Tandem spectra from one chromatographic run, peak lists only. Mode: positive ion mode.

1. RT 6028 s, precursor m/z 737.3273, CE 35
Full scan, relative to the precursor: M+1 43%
379.165 999
380.248 525
381.291 38
543.374 31

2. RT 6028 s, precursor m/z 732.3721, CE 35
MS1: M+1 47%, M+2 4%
309.244 357
394.661 412
445.254 219
454.329 336
511.589 208
545.590 625
557.245 351
562.659 218
585.610 390
603.501 250
611.251 465
612.432 419
637.316 201
687.466 235
688.643 268
697.469 414
714.519 799
715.354 999

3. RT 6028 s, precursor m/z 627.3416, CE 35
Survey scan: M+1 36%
366.253 163
367.386 188
394.359 499
395.313 786
396.333 190
402.271 112
412.258 89
430.278 239
440.294 153
458.291 121
514.530 177
515.306 999
516.372 410
525.426 87
542.258 199
543.261 939
544.379 350
611.305 167

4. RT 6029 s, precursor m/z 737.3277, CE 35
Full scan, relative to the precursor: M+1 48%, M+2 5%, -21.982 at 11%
379.177 999
380.330 33

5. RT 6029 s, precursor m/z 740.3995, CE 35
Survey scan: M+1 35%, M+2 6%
599.546 31
627.343 999
722.411 40

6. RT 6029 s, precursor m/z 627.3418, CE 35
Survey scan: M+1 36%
366.326 124
367.344 158
394.335 442
395.258 926
396.315 193
402.246 135
412.350 97
429.298 161
430.323 337
431.266 127
440.351 120
458.280 135
514.399 197
515.382 999
516.342 312
542.186 158
543.367 933
544.272 307

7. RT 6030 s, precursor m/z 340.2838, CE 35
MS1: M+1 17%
121.015 32
135.086 36
149.003 57
151.102 30
186.133 58
228.157 44
247.203 735
254.806 33
256.168 86
265.221 999
284.292 52
322.284 218

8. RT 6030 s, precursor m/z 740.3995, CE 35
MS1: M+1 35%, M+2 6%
357.242 38
361.037 42
411.209 68
461.544 63
476.235 37
489.413 37
599.553 179
600.639 126
604.281 43
610.386 88
627.348 414
628.412 999
653.298 35
656.519 53
668.789 48
722.759 157
723.666 68
724.607 39

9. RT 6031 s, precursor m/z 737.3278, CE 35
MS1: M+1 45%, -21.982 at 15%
379.224 999
380.249 73
381.246 32
543.475 42

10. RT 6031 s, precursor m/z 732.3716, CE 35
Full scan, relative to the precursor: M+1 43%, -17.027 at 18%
276.272 174
339.255 152
375.365 238
437.343 227
453.436 217
477.316 140
503.212 146
515.650 194
517.305 136
546.546 157
619.229 165
646.499 195
685.540 161
686.418 138
694.748 148
713.403 770
714.460 999
715.527 330

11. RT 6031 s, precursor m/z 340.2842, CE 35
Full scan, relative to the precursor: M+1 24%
135.142 33
137.040 34
149.051 77
163.029 65
186.109 41
191.242 31
214.041 52
247.174 897
265.220 999
284.340 43
322.268 228

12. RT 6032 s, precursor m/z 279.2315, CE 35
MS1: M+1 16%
137.075 52
149.042 42
151.081 71
153.049 86
161.010 38
167.103 105
177.007 31
181.023 94
195.135 31
209.144 63
219.231 98
223.184 103
243.234 374
261.240 999

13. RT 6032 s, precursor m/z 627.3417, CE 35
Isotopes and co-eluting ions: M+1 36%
367.434 201
394.310 573
395.257 980
396.259 233
402.270 130
412.024 110
414.142 116
429.304 120
430.241 255
431.335 146
440.242 134
514.360 167
515.353 999
516.410 311
542.416 181
543.367 952
544.412 279
611.360 144

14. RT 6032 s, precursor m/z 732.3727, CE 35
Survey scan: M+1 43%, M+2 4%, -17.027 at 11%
270.062 324
316.387 363
334.727 404
420.505 348
504.416 136
521.544 275
539.533 181
544.649 200
585.464 435
588.959 367
615.592 204
665.625 188
695.598 155
701.200 162
712.643 199
713.528 145
714.227 291
715.174 999

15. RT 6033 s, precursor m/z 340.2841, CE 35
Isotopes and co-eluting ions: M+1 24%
135.079 70
149.090 41
163.178 47
191.191 42
227.025 36
228.182 36
242.115 40
247.209 823
256.256 97
265.287 999
270.203 37
284.265 45
294.242 177
298.258 57
312.203 39
322.283 257

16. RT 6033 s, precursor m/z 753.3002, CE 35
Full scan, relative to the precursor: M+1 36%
231.909 44
395.134 999
396.158 66
398.420 45
409.408 43
450.407 59
468.331 59
469.280 145
545.272 48
624.615 48
650.456 39
667.469 68
668.391 34
709.425 409
717.163 35
724.512 34
734.241 138
735.485 186

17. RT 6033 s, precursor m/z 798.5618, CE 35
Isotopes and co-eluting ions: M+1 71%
295.141 49
453.025 48
502.324 71
539.313 50
592.677 58
616.169 46
635.441 53
643.547 61
648.759 79
723.931 49
728.311 51
731.460 65
736.663 95
764.164 80
765.914 67
767.108 54
779.413 86
780.534 999

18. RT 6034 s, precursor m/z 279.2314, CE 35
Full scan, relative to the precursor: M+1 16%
109.038 43
135.178 54
148.915 35
165.003 39
167.063 96
179.012 41
181.155 86
183.096 46
195.078 53
197.145 36
204.915 100
209.241 98
219.023 106
223.195 30
243.198 376
261.283 999

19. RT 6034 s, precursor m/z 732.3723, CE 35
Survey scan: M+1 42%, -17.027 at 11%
325.364 213
341.245 304
384.440 274
391.317 216
503.704 219
530.261 238
570.383 253
573.628 286
611.292 318
617.057 308
671.845 290
675.542 220
683.288 298
686.357 348
689.931 593
694.771 528
713.243 999
714.278 240

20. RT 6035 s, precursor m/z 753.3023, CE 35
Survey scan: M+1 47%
266.257 66
395.224 999
396.210 53
404.219 49
472.021 62
559.066 52
639.322 68
663.662 92
691.588 84
692.714 122
707.495 46
708.828 153
709.516 261
710.728 70
717.194 150
720.314 49
734.879 220
735.868 105

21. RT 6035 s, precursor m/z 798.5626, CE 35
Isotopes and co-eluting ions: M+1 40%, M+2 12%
365.272 532
387.416 532
615.542 160
633.602 363
638.676 158
686.552 172
699.339 214
763.818 305
770.579 310
780.560 999

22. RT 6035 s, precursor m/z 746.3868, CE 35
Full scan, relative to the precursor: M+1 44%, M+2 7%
309.334 186
355.396 73
357.045 777
358.144 783
411.320 112
467.525 83
521.452 194
522.294 396
547.402 113
574.201 110
643.352 73
661.593 80
691.258 93
701.023 96
711.726 136
728.700 248
729.525 999
730.537 271

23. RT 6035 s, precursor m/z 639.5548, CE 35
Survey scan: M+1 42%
369.345 79
371.375 72
387.180 49
389.364 225
406.659 83
535.288 180
536.460 48
552.473 71
553.299 41
565.601 37
579.312 298
580.511 111
595.309 102
596.377 50
608.364 44
611.594 136
621.389 999
622.346 295

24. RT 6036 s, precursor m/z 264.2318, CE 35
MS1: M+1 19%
78.918 95
80.884 47
86.048 188
91.083 37
93.008 48
94.962 246
96.993 62
105.042 65
107.063 205
108.989 83
111.957 140
119.015 136
121.023 57
132.860 60
161.126 217
166.008 92
179.039 999
210.070 58

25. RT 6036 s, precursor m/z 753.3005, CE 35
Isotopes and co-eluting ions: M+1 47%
232.013 143
267.259 68
304.227 90
327.282 77
395.166 999
396.107 65
430.975 57
467.230 58
468.562 59
469.377 249
558.550 120
633.782 55
703.561 110
709.374 672
723.521 59
725.780 67
734.200 160
735.404 158

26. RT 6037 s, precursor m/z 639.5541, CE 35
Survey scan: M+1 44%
371.299 57
387.327 40
389.259 272
406.898 91
535.405 142
536.266 33
552.453 117
553.548 34
554.400 34
561.303 32
579.308 234
580.364 83
593.542 30
595.349 115
611.501 90
621.361 999
622.368 177

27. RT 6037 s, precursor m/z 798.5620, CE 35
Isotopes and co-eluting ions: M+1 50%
410.158 102
444.766 53
561.386 43
580.549 52
600.560 85
612.803 142
625.356 46
650.094 64
675.210 42
700.421 69
713.400 77
721.833 106
729.416 42
738.395 39
749.634 51
770.720 49
780.460 999
781.112 43

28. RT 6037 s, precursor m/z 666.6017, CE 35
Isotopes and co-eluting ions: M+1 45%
297.194 208
311.373 205
361.210 273
453.403 230
486.333 388
489.760 209
498.398 248
511.115 275
535.645 210
581.744 493
582.377 404
605.347 320
607.750 272
617.300 390
620.217 344
631.265 346
648.587 999
649.607 490

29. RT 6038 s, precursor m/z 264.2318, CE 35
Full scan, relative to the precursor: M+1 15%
78.923 86
86.001 158
91.030 31
92.961 50
94.955 313
96.955 64
104.972 48
107.056 88
108.972 78
111.927 161
119.042 98
121.065 80
161.126 230
179.131 999
194.216 59
236.301 107

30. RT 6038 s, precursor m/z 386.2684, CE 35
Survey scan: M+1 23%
135.052 60
173.036 34
175.080 41
225.186 49
264.318 73
285.232 51
295.236 63
303.267 58
313.296 999
315.278 113
356.195 47
368.435 46
369.402 59

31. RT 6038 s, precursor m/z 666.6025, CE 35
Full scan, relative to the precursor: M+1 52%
379.870 445
437.951 518
485.546 430
498.443 364
511.276 999
518.450 470
535.632 362
567.445 737
576.996 385
581.547 498
582.490 734
593.049 452
596.137 497
608.902 483
617.674 579
631.044 385
648.659 575
649.374 955

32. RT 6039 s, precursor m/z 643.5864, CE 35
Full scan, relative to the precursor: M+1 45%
207.970 49
265.129 53
275.046 77
278.825 44
283.109 221
365.276 62
400.418 52
410.453 42
462.740 52
463.378 999
464.507 170
506.277 68
518.769 66
585.447 73
608.502 47
612.407 67
625.347 493
626.215 97

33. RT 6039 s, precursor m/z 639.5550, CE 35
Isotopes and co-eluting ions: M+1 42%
368.452 54
371.319 82
387.325 34
389.322 452
406.912 165
535.318 155
536.470 35
552.308 96
553.505 31
554.336 33
561.386 34
579.407 253
580.300 85
583.394 39
595.303 118
611.444 140
621.444 999
622.470 159

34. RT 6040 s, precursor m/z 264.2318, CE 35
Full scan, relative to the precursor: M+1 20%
78.985 53
86.012 205
90.983 49
94.983 190
96.963 66
104.997 73
107.020 97
109.022 54
112.016 148
118.971 111
121.051 45
123.038 48
133.049 65
161.021 199
166.179 41
179.074 999
210.168 44
246.240 54

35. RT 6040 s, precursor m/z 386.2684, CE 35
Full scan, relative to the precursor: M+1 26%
134.982 71
225.235 33
264.201 73
285.332 41
295.158 63
303.227 52
313.172 999
315.197 71
356.265 31
369.315 98

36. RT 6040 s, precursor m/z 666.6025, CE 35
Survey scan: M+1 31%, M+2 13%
272.158 187
331.274 177
336.806 158
472.793 135
474.487 113
486.274 145
511.314 358
529.797 152
572.635 132
581.408 145
582.328 494
596.216 142
603.165 257
606.372 238
617.366 242
622.571 127
648.643 999
649.653 189

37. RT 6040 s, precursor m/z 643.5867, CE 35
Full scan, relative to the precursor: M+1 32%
296.246 48
401.123 96
409.138 70
437.232 45
463.345 999
464.093 46
477.284 186
552.947 59
558.471 109
576.703 239
584.406 72
585.359 66
587.628 99
590.125 47
599.488 42
615.244 44
625.555 332
626.481 44

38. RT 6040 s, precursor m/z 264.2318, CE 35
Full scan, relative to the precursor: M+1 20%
79.057 64
85.911 229
90.991 65
92.990 72
94.979 333
96.987 109
105.026 94
106.998 122
109.026 72
111.919 256
118.923 190
133.112 90
161.156 233
162.038 92
179.023 999
180.069 475
236.300 98
247.292 64

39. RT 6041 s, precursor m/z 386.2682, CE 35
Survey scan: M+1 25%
135.072 40
175.011 31
264.308 77
285.276 53
295.272 76
303.163 45
313.272 999
315.178 96
369.349 110

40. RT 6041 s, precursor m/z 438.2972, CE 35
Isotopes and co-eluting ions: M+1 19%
284.325 278
420.334 999
421.297 41

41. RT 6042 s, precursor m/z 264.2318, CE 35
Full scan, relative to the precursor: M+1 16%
78.996 88
85.918 242
93.026 81
94.861 266
97.007 96
107.079 167
108.972 64
112.019 185
119.024 177
121.023 70
133.106 93
161.088 290
162.195 101
166.211 74
179.042 999
180.133 391
210.201 70
236.255 87

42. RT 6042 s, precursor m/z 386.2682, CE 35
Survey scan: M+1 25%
135.060 94
173.115 36
188.998 30
225.243 46
265.255 101
285.256 35
286.288 41
295.236 73
296.357 54
303.223 38
304.243 86
313.222 756
314.242 999
315.311 61
316.293 75
356.330 41
369.387 140
370.303 60

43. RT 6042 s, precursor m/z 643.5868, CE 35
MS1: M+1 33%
282.970 125
283.937 58
310.113 46
349.312 87
456.291 59
458.281 59
461.695 77
463.269 999
466.377 37
485.490 67
540.496 108
547.539 75
591.808 46
594.716 42
597.470 59
612.432 75
625.467 395
634.375 43

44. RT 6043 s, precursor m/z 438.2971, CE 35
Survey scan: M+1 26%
420.348 999
421.382 57

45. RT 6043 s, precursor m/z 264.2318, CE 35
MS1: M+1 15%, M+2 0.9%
78.869 76
85.932 187
91.023 63
93.060 52
94.909 331
96.005 70
96.956 53
105.085 93
107.015 122
108.988 62
111.988 173
118.884 175
120.952 52
161.030 219
162.108 108
166.039 63
179.056 999
180.104 494

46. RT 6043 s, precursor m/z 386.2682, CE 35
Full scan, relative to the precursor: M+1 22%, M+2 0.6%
135.076 73
163.023 38
187.205 36
225.092 37
264.237 70
265.328 48
284.297 57
286.181 57
295.200 47
296.312 48
303.276 128
304.269 61
313.214 960
314.277 999
315.380 91
316.336 118
368.748 66
369.431 101

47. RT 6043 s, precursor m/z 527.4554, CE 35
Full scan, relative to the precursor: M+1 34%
263.187 52
327.145 91
347.215 64
435.394 35
466.754 61
467.521 46
478.313 50
484.498 37
486.536 40
495.404 138
509.293 791
510.379 999

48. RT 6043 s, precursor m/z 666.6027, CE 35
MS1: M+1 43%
191.167 368
219.237 307
288.128 270
375.400 219
387.202 169
415.451 288
423.372 321
465.556 372
500.128 261
535.361 271
554.180 149
565.469 400
582.350 853
595.507 263
596.541 276
629.322 583
635.769 285
649.538 999

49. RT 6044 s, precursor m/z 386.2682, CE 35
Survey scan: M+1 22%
135.056 64
174.932 59
187.161 32
225.111 31
226.175 51
264.309 70
286.305 51
295.216 72
296.182 44
303.140 43
304.167 76
313.211 777
314.270 999
315.331 111
316.254 97
369.401 111
370.376 121

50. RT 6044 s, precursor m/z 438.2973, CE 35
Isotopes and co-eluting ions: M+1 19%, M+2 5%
284.289 322
395.088 39
420.318 999
421.277 54

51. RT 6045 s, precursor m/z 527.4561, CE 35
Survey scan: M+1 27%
315.941 39
327.212 139
328.236 55
365.171 38
478.308 37
481.420 35
495.313 31
496.452 36
509.330 999
510.333 750

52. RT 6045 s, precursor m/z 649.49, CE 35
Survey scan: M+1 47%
479.217 80
536.258 61
564.294 999
631.628 64

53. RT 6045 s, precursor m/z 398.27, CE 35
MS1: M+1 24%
135.021 204
160.962 79
173.053 49
175.092 53
187.012 99
188.997 31
201.089 53
217.053 104
239.191 45
257.203 53
269.204 51
283.192 999
285.198 102
293.316 51
311.249 236

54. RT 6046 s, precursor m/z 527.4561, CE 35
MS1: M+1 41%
264.265 999
327.221 35
495.350 33
509.316 599
510.346 708

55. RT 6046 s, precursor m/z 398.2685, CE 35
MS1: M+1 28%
135.055 189
160.978 68
172.967 71
185.151 49
187.084 100
201.139 54
215.183 35
217.107 69
257.196 35
283.270 999
285.304 63
293.138 45
311.258 210
380.248 36

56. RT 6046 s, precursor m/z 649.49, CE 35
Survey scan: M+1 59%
479.205 77
536.352 90
564.260 999
631.385 120

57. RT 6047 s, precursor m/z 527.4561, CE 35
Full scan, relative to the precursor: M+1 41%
169.210 93
264.268 999
265.213 963
367.770 106
413.404 70
418.457 79
443.351 112
461.362 65
475.342 112
477.002 79
479.362 236
485.198 78
493.331 140
496.368 237
497.326 222
500.463 80
510.251 979
511.165 671

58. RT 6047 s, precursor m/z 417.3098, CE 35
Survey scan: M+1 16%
148.110 128
154.847 131
177.203 123
180.964 106
315.074 481
315.678 196
331.078 144
341.103 106
349.030 99
353.673 88
357.207 152
368.114 377
386.453 921
388.099 85
389.316 303
398.862 404
399.476 999
400.469 251

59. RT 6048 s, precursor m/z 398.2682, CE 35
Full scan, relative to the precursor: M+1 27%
135.021 199
149.070 33
161.113 81
175.128 40
187.052 104
201.181 56
217.136 59
239.173 34
257.062 32
283.234 999
285.247 77
311.256 217
313.242 32

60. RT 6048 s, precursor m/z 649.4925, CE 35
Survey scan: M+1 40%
251.203 40
416.365 32
451.370 30
479.300 69
501.544 40
536.317 100
546.367 33
564.356 999
566.483 33
631.373 80

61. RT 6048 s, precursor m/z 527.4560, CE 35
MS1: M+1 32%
264.256 551
265.251 426
285.186 59
327.097 96
328.273 55
333.274 36
358.425 50
363.419 53
461.155 106
470.136 77
485.124 77
492.133 124
497.371 82
500.507 49
501.250 50
510.297 999
511.301 286
519.432 40

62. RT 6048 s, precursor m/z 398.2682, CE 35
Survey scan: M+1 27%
134.980 275
135.936 109
157.047 68
161.152 66
187.216 113
187.913 102
188.926 67
198.120 43
201.150 73
217.234 62
218.042 121
283.274 818
284.212 999
286.174 83
294.191 39
312.327 166
381.453 82
382.410 55

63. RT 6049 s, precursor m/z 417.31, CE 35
220.905 78
298.839 242
303.338 73
308.305 107
315.029 89
325.243 126
329.123 70
342.225 141
349.992 85
351.088 84
353.988 100
357.174 117
374.254 89
377.339 82
385.371 100
399.319 999
400.124 223
402.331 247

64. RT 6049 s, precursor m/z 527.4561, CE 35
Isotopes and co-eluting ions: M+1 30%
255.065 76
264.258 414
265.264 999
305.098 58
402.356 63
405.282 37
424.334 36
434.914 71
459.072 62
467.803 113
487.340 42
493.526 69
497.342 53
500.586 280
504.550 47
510.425 190
511.510 313

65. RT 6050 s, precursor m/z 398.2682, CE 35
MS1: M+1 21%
135.065 260
136.003 42
161.035 77
173.066 56
175.114 63
187.121 122
188.144 55
217.128 83
217.985 37
270.186 38
283.301 505
284.277 999
285.220 42
286.205 74
311.189 210
312.262 227
381.445 60
382.330 82

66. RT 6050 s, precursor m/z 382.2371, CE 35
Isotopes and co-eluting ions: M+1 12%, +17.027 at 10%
134.999 402
161.126 93
170.968 73
173.042 85
185.090 123
187.145 163
189.036 62
200.986 67
211.209 48
215.189 61
217.007 76
227.237 52
251.297 39
283.284 999
311.197 221
313.287 522
363.285 50
364.263 41

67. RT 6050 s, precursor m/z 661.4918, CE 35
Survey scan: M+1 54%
398.473 66
493.276 35
617.655 33
643.419 999
644.537 37

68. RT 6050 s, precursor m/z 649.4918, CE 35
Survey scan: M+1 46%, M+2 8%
261.116 71
391.183 71
397.355 176
398.414 91
447.299 70
480.282 67
529.877 122
535.181 84
537.386 407
560.384 81
564.189 124
565.426 999
566.383 135
575.985 110
604.289 92
607.339 113
631.639 100
632.658 216

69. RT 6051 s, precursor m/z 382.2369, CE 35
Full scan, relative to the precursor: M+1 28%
134.958 305
161.066 66
173.081 69
185.093 61
187.096 220
189.101 42
197.111 39
201.235 36
211.045 42
217.153 69
239.037 60
269.266 37
283.190 999
293.217 49
311.224 153
312.692 45
313.311 360
364.269 48

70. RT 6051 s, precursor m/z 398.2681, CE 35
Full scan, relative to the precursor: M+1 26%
134.967 312
136.079 85
160.994 123
161.991 58
175.063 66
187.113 147
188.059 66
217.118 86
218.190 56
257.209 66
269.276 58
283.159 849
284.193 999
285.112 72
286.284 88
311.083 234
312.176 339
381.219 63

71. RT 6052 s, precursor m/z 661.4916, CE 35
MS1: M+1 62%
264.207 154
273.059 60
344.174 84
345.091 33
379.228 34
435.961 33
487.067 34
541.197 36
545.521 47
547.499 90
587.452 41
599.345 47
607.024 51
630.723 40
643.429 999
644.456 81

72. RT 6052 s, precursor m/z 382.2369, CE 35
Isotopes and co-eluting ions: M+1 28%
135.025 547
136.018 159
161.054 80
172.935 107
186.988 367
187.988 72
210.957 62
217.097 80
229.185 109
252.247 62
269.298 65
283.160 999
284.310 516
294.331 71
311.258 128
313.300 440
314.282 300
365.355 116

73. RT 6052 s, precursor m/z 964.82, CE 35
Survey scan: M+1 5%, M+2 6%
313.890 213
366.354 268
408.501 326
579.316 283
616.431 324
645.270 413
743.808 297
803.858 247
824.192 430
828.484 251
876.494 273
879.466 703
897.014 417
904.669 293
905.961 300
929.038 827
946.593 999
947.594 268

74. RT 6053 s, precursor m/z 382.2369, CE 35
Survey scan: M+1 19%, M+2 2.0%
126.064 34
135.033 294
161.099 67
173.028 105
184.855 45
186.995 276
201.105 139
215.227 33
217.095 71
255.266 30
257.145 49
260.319 38
283.245 999
285.293 49
311.230 199
313.223 394

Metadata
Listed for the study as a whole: food metagenome, blank sample
Acquired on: LTQ-FT (Thermo Fisher Scientific)
This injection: organism: food metagenome; food: Pork sausage Vienna
Project: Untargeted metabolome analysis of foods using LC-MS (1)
